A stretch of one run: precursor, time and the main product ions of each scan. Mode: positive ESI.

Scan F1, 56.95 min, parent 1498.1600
strong (>30%): 763.6781 762.6530 761.6730 760.6686 737.7181 736.6454 735.6588 734.6689
medium (5-30%): 1439.2640 1438.1384 945.7928 777.8002 776.7982 775.7072 764.6613 751.7488 750.7479 749.6622 738.7229
weak (<5%): 920.8011 919.7795 918.6930

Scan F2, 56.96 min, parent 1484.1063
strong (>30%): 884.6771 761.7471 760.7803
medium (5-30%): 1467.9543 1451.4207 1379.5793 1216.9109 1119.0470 1108.6353 1042.2948 1023.7197 963.3090 785.6681 785.0157 783.7386 776.7340 769.5558 767.5037 762.6342 755.1965 750.9155 740.7424 735.7015 705.9722 666.9582 625.3724 575.5884 478.2959

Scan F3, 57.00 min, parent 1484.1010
strong (>30%): 1473.1862 784.5921 760.7213
medium (5-30%): 1425.3629 783.0649 766.7811 750.6818 748.8778 747.7709 736.7573 734.7371 721.6882 720.7733 718.7576 575.5623
weak (<5%): 860.7865 810.7705 768.3679 742.4626 735.7145 724.4927 600.8730

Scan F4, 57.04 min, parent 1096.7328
strong (>30%): 1078.8451 592.6394
medium (5-30%): 935.0198 916.8524 754.6722 610.7852
weak (<5%): 1079.7659

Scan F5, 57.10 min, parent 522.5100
strong (>30%): 266.2756 265.2723 264.2690
medium (5-30%): 522.5168 504.5054 284.2858 283.2828 282.2796 253.2722 252.2688 184.0735

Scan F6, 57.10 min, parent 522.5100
strong (>30%): 504.5631 265.2800 264.3045
medium (5-30%): 503.6047 492.5919 283.3271 266.2615
weak (<5%): 505.1740

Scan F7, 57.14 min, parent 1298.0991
strong (>30%): 761.7054 760.7134
medium (5-30%): 539.6927 538.9155

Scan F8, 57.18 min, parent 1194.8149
strong (>30%): 897.5803 841.5096 840.7864 785.2788 731.4807 729.3716 675.4763
medium (5-30%): 953.6068 899.6761 896.8708 843.5593 787.6013 728.4826 619.3806 563.3055
weak (<5%): 952.6073 786.1844

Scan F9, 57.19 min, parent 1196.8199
strong (>30%): 899.5873 898.8617 898.0026 843.5314 842.6404 841.8542 787.4331 786.4224 785.3567 733.5044 732.5220 731.3956 730.3186 676.5045
medium (5-30%): 955.6635 954.7079 901.7402 900.6755 896.9611 845.6487 840.7972 729.3291 677.5378 675.5418 621.4058 620.3880 564.2742 563.4620

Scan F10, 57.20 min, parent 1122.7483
strong (>30%): 1105.0304 1039.0138 1011.6248 990.7905 960.6443 800.8479 780.7731 618.7316 520.4169 512.3998
medium (5-30%): 1095.7848 1073.2645 986.8798 817.8575 811.6805 796.4033 793.5927 764.1478 680.5798 659.4346 636.8198 585.1442 581.3895 513.3525 510.1452 463.2097 384.4406 318.2475

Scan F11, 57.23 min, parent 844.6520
strong (>30%): 659.7878
medium (5-30%): 786.7192 658.6819 657.8075 184.1161
weak (<5%): 826.7119 626.5935

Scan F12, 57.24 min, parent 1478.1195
strong (>30%): 760.6389 718.6500
medium (5-30%): 1419.2382 943.7563 774.7371 761.5961 744.7669 732.6598 717.6349
weak (<5%): 901.5477

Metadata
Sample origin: Homo sapiens
Acquired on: LTQ Orbitrap Velos
Study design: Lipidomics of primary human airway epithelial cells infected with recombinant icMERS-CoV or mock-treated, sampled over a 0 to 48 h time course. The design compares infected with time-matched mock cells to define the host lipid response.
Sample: time: 48 h; method: lipidomics, positive mode, LC-MS/MS, LTQ Orbitrap Velos; extract: MPLEx chloroform/methanol, lipid phase; treatment: icMERS-CoV infection; material: primary human airway epithelial cells
Study: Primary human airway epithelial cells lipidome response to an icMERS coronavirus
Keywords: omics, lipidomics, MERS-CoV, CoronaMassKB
